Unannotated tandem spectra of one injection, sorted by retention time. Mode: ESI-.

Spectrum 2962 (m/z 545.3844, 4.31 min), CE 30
74.6327   76
94.4514   92
174.6368   81
180.4692   84
183.2330   91
349.2583   100

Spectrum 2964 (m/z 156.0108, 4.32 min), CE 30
78.9718   2
79.9795   3
92.0490   44
156.0109   100

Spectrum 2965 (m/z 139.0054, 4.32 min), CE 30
71.2054   4
74.8644   4
96.9585   100
98.0241   5
130.1985   6
139.0053   31

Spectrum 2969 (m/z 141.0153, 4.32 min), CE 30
71.7161   100
87.5532   80

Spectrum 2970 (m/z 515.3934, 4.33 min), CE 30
86.5843   89
96.8346   81
121.6446   88
147.2205   100
157.7808   90
232.9674   96

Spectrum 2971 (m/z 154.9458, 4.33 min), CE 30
72.9914   2
85.1077   1
107.9160   1
132.9800   1
147.1290   1
154.9457   100

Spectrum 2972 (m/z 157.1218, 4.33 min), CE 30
75.0070   4
92.0486   3
93.0522   12
96.9743   4
98.9379   19
113.9247   66
114.9320   4
157.1217   100

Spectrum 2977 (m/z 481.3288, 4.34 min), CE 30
80.7906   47
160.6326   55
201.3838   79
240.4639   46
272.4491   51
391.2313   100

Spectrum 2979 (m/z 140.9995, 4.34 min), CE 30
75.0177   93
86.9188   97
92.0206   84
100.9624   84
114.0402   95
119.0834   82
134.0165   94
134.0317   100
137.0722   96
140.9998   92

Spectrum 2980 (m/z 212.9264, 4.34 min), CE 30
92.0488   15
93.0523   19
136.0421   13
137.0454   7
141.0000   16
142.0033   20
147.0994   48
149.1150   100
156.0117   9
157.0146   12

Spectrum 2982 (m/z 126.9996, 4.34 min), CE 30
75.0030   93
76.9315   100

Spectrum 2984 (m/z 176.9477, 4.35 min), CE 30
94.9792   6
156.9415   100
158.9372   9
176.9483   14

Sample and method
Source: Homo sapiens
Acquired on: Thermo Q Exactive Plus Orbitrap
Study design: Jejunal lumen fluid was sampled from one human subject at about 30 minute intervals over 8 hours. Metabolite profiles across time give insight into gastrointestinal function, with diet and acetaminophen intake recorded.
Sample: material: jejunum lumen supernatant; time: time point 1; method: CSH, negative mode; factor: Time point 1
Project: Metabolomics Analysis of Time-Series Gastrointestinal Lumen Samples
